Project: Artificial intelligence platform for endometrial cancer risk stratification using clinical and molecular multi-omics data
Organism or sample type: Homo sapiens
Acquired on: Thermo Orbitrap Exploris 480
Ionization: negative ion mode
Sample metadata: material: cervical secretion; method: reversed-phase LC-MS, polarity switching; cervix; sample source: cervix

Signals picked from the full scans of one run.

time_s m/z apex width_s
512 323.153 6.1e5 3
512 135.895 5.9e5 31
512 622.333 4.8e5 3
512 311.295 3.3e5 13
512 182.856 4.4e5 46
512 630.377 4.3e5 3
512 852.573 4.3e5 15
512 652.381 3.6e5 3
513 760.479 1.5e6 4
513 543.296 1.3e6 3
513 331.264 7.9e5 3
513 794.592 7.7e5 3
513 248.080 6.2e5 19
513 717.526 3.6e5 9
513 748.529 3.6e5 6
513 192.882 3.4e5 13
513 96.960 1.8e6 16
513 381.262 1.7e6 3
513 384.236 8.5e5 3
513 339.290 5.7e5 3
513 191.884 3.4e5 8
514 249.186 2.9e6 3
514 769.557 2.6e6 21
514 1022.709 1.2e6 7
514 422.268 9.0e5 3
514 553.285 7.6e5 3
514 365.073 6.4e5 3
514 1048.724 5.9e5 5
514 93.622 4.9e5 10
514 231.059 4.4e5 9
514 1057.823 4.1e5 3
514 776.555 3.7e5 18
514 211.850 3.4e5 19
514 206.942 3.3e5 16
515 239.060 3.5e6 3
515 165.041 1.4e6 3
515 347.151 1.4e6 5
515 424.283 1.2e6 3
515 224.027 1.2e6 3
515 791.563 8.9e5 18
515 225.025 7.9e5 3
515 534.320 4.9e5 4
515 79.956 4.4e5 5
515 333.135 4.4e5 3
515 507.368 3.9e5 15
515 583.336 3.4e6 4
515 566.346 2.3e6 4
515 786.495 2.2e6 3
515 337.132 1.9e6 3
515 284.223 1.6e6 4
515 444.191 1.5e6 3
515 417.172 1.5e6 3
515 818.505 1.2e6 3
515 829.578 9.9e5 15
515 379.156 7.4e5 7
515 616.386 6.6e5 3
515 419.169 6.2e5 3
515 662.364 6.1e5 3
515 464.346 5.5e5 11
515 845.606 4.8e5 11
515 924.593 4.0e5 14
515 817.535 3.9e5 8
515 1080.729 3.8e5 5
516 556.302 2.5e6 3
516 183.012 1.7e6 6
516 275.202 1.1e6 4
516 246.075 7.8e5 7
516 323.259 4.9e5 3
517 365.269 3.3e6 4
517 269.212 3.0e6 4
517 382.130 1.3e6 6
517 271.228 1.3e6 5
517 212.850 1.1e6 52
517 716.523 8.6e5 17
517 353.342 4.4e5 17
518 350.292 8.2e5 3
518 219.175 6.5e5 5
518 259.010 4.3e5 13
518 241.181 4.1e5 3
518 461.290 3.9e5 3
519 828.575 1.5e6 22
519 1054.714 9.7e5 6
519 486.298 6.6e5 5
519 481.353 5.4e5 13
519 205.878 5.1e5 34
519 319.264 4.0e5 3
519 351.253 3.6e5 6
519 851.599 3.5e5 13
519 98.025 3.2e5 8
519 844.597 1.9e6 23
519 389.270 5.7e5 7
519 84.028 4.6e5 27
519 591.266 4.0e5 4
519 206.163 3.6e5 11
520 117.929 1.4e6 26
520 563.271 1.1e6 4
520 770.561 9.8e5 21
520 263.201 9.2e5 3
520 198.150 3.6e5 11
520 313.238 3.5e5 13
521 504.309 1.3e6 3
521 560.297 9.9e5 4
521 532.340 8.8e5 3
521 578.219 8.2e5 5
521 307.158 3.8e5 3
521 606.213 3.8e5 3
522 606.377 1.0e6 4
522 350.306 5.7e5 7
522 681.296 5.0e5 3
522 412.343 4.2e5 5
522 546.280 3.5e5 3
522 899.581 5.7e5 18
522 1034.744 4.9e5 9
522 537.415 4.4e5 3
523 287.223 5.2e5 7
523 413.306 3.4e5 4
523 362.161 3.3e5 5
523 464.314 2.9e6 4
523 538.351 2.3e6 4
523 664.419 1.1e6 3
523 313.148 4.5e5 6
524 121.029 3.6e6 26
524 180.860 1.0e6 50
524 898.578 1.0e6 17
524 90.954 3.7e5 18
524 132.900 3.6e5 9
525 305.197 1.8e6 9
525 483.369 9.4e5 5
525 206.851 6.6e5 42
525 532.304 6.3e5 3
525 816.676 4.3e5 6
525 884.562 3.3e5 13
525 278.249 6.3e5 3
525 543.341 6.2e5 3
525 481.298 5.0e5 7
526 504.309 2.4e6 4
526 568.362 1.2e6 4
526 494.325 9.1e5 5
526 526.351 7.2e5 3
526 209.850 7.1e5 46
526 182.862 6.3e5 13
526 225.070 4.7e5 22
526 498.352 4.3e5 5
526 490.330 4.1e5 4
526 327.164 3.9e5 10
527 803.563 3.1e6 24
527 323.168 3.0e6 13
527 568.268 2.6e6 5
527 413.291 1.3e6 6
527 643.288 7.9e5 4
527 970.746 5.8e5 3
527 160.980 3.4e5 4
527 90.732 2.5e6 27
527 90.843 1.3e6 27
527 187.097 7.2e5 11
527 658.418 6.9e5 3
527 341.270 6.8e5 5
527 409.172 6.6e5 3
527 481.236 4.5e5 4
527 757.502 4.2e5 11
528 257.212 1.4e6 4
528 465.358 1.4e6 7
528 411.252 1.2e6 3
528 394.152 8.9e5 4
528 313.275 4.4e5 3
528 283.255 4.2e5 19
529 492.346 3.3e6 4
529 744.545 3.3e6 28
529 314.216 2.7e6 7
529 517.389 1.4e6 3
529 1066.734 1.2e6 4
529 82.505 1.1e6 27
529 518.286 8.3e5 3
529 479.283 6.4e5 3
529 407.220 5.2e5 5
529 916.537 4.8e5 14
529 82.617 4.8e5 27
529 606.485 4.6e5 3
529 403.264 4.6e5 10
529 131.071 4.3e5 10
529 319.195 3.9e5 9
529 117.056 3.8e5 13
529 874.489 3.7e5 9
529 91.062 3.4e5 13
529 121.029 3.6e6 21
529 494.252 2.7e6 5
529 271.228 2.7e6 3
529 566.382 2.3e6 4
529 1193.843 1.6e6 3
529 536.208 1.5e6 3
529 341.179 9.8e5 6
529 804.566 9.6e5 27
529 115.051 4.7e5 11
529 348.221 3.7e5 4
530 230.563 1.5e6 12
530 321.210 7.5e5 3
530 321.243 3.7e5 10
530 175.889 3.3e5 15
531 279.163 2.1e6 4
531 705.409 5.6e5 3
531 379.156 4.9e5 4
531 466.293 2.0e6 3
531 355.161 1.4e6 5
531 240.197 1.3e6 3
531 77.793 9.1e5 5
531 645.325 9.0e5 3
531 406.263 6.9e5 6
531 239.076 6.6e5 9
531 661.384 6.4e5 4
531 166.994 3.5e5 7
532 396.146 1.7e6 5
532 393.171 1.3e6 6
532 617.357 1.2e6 4
532 555.272 1.2e6 3
532 358.296 9.6e5 3
532 497.325 9.4e5 3
532 411.093 9.0e5 6
532 1094.744 7.6e5 6
532 100.040 6.1e5 31
533 573.331 2.2e6 5
533 171.102 1.7e6 5
533 664.065 7.7e5 5
533 476.278 7.3e5 3
533 457.236 7.3e5 5
533 198.150 3.7e5 7
533 214.846 3.4e5 8
533 363.185 1.1e6 5
533 327.290 8.9e5 5
533 491.374 7.8e5 16
533 500.370 7.7e5 3
533 561.488 7.5e5 36
533 417.301 7.5e5 7
533 1110.759 7.4e5 3
533 745.548 7.3e5 29
534 328.231 2.0e6 4
534 248.960 6.6e5 9
534 197.028 5.6e5 9
535 508.340 2.4e6 3
535 1178.787 2.0e6 3
535 506.203 1.3e6 4
535 105.308 5.6e5 3
535 437.327 9.2e5 7
535 311.205 8.0e5 3
535 503.229 7.4e5 3
535 225.059 6.9e5 15
535 80.965 6.6e5 3
535 434.239 5.5e5 7
535 206.942 3.9e5 9
536 489.358 1.1e6 7
536 790.560 8.1e5 8
536 570.282 5.7e5 11
537 511.412 1.5e6 3
537 481.236 9.4e5 6
537 535.400 9.2e5 19
537 449.327 5.9e5 14
537 239.587 5.9e5 11
537 874.489 3.9e5 7
537 433.236 2.3e6 5
537 792.528 2.2e6 27
537 748.528 2.1e6 15
537 1084.795 1.2e6 3
537 533.288 9.3e5 4
537 916.536 6.6e5 11
537 295.227 6.5e5 4
537 270.244 4.4e5 5
537 118.992 4.0e5 9
537 376.177 3.7e5 3
538 265.217 2.3e6 3
538 391.285 1.7e6 13
538 321.210 1.6e6 5
538 453.298 1.5e6 4
538 531.273 7.9e5 5
538 409.236 7.7e5 3
538 431.316 6.0e5 6
538 1048.761 5.4e5 5
538 790.539 3.7e5 4
538 319.195 3.6e5 3
538 490.362 3.6e5 3
539 224.027 1.1e6 4
539 313.238 8.5e5 5
539 403.264 8.2e5 5
539 225.025 7.2e5 3
539 297.047 7.0e5 3
539 131.071 5.3e5 9
539 91.062 4.6e5 11
539 451.342 4.2e5 9
539 335.153 3.1e6 3
539 307.122 2.5e6 3
539 850.595 8.8e5 12
539 393.301 6.5e5 7
539 776.559 3.5e5 5
540 568.362 2.1e6 4
540 558.333 1.2e6 3
540 379.050 6.8e5 4
540 115.051 3.8e5 6
541 309.205 3.0e6 4
541 371.237 1.0e6 3
541 337.133 7.5e5 3
541 795.531 5.9e5 21
541 460.330 5.6e5 5
541 208.848 4.9e5 8
541 491.316 1.2e6 9
541 379.180 1.1e6 3
541 295.189 8.9e5 3
541 467.214 7.6e5 3
541 724.518 3.9e5 6
542 409.272 2.2e6 4
542 608.393 1.2e6 3
542 242.220 4.8e5 9
542 407.261 3.9e5 3
542 259.010 3.4e5 3
543 337.184 3.1e6 12
543 363.185 3.0e6 3
543 225.222 1.4e6 3
543 342.211 1.4e6 4
543 749.531 1.2e6 12
543 389.309 1.0e6 28
543 327.254 8.8e5 3
543 851.599 6.6e5 7
543 541.351 6.2e5 3
543 176.859 5.9e5 6
543 252.364 4.1e5 7
543 365.246 2.9e6 4
543 457.236 2.9e6 5
543 386.237 1.2e6 7
543 291.233 9.2e5 3
544 259.243 3.2e6 3
544 385.235 1.5e6 3
544 342.265 1.1e6 3
544 283.254 4.7e5 5
545 253.200 1.3e6 3
545 489.277 1.1e6 4
545 443.317 1.0e6 9
545 162.914 9.5e5 7
545 178.888 8.4e5 7
545 570.282 5.4e5 5
545 333.228 2.9e6 3
545 410.161 1.8e6 4
545 207.878 1.4e6 9
545 323.189 1.4e6 5
545 299.259 1.2e6 4
545 869.609 1.1e6 7
545 205.878 9.2e5 5
545 141.003 8.6e5 22
545 674.183 8.5e5 5
545 341.999 8.0e5 4
545 201.880 7.9e5 7
545 160.979 7.4e5 9
545 194.883 6.9e5 7
545 298.247 6.8e5 4
546 452.315 3.5e6 3
546 621.304 2.7e6 5
546 415.306 1.9e6 5
546 81.297 1.4e6 5
546 497.325 1.1e6 3
546 137.987 8.4e5 9
546 829.578 7.9e5 18
546 239.076 5.2e5 7
546 192.882 4.4e5 5
547 117.929 2.7e6 14
547 389.291 2.6e6 3
547 200.859 2.2e6 7
547 312.254 1.3e6 3
547 750.543 1.1e6 11
547 770.560 6.6e5 17
547 1010.778 1.9e6 5
547 419.316 1.2e6 9
547 868.605 1.1e6 18
547 335.220 9.1e5 4
547 371.237 8.1e5 4
548 824.580 1.8e6 16
548 585.207 1.2e6 4
548 367.215 9.9e5 4
548 204.879 6.9e5 13
549 328.231 3.1e6 6
549 353.342 2.1e6 8
549 101.061 1.6e6 67
549 883.533 1.3e6 20
549 1108.760 1.3e6 7
549 439.343 9.4e5 7
549 455.317 9.1e5 3
549 82.505 4.4e5 17
549 341.179 3.1e6 6
549 449.374 1.2e6 4
549 470.259 9.2e5 4
549 174.861 7.4e5 5
549 171.103 6.3e5 13
550 1062.809 3.2e6 3
550 361.236 2.4e6 5
550 559.472 1.9e6 4
550 364.210 1.4e6 3
550 541.350 1.1e6 3
550 825.583 1.1e6 9
550 74.025 9.3e5 18
550 854.589 8.7e5 12
551 452.278 3.4e6 5
551 349.205 1.2e6 4
551 517.389 1.2e6 19
551 453.299 1.0e6 3
551 409.272 9.3e5 3
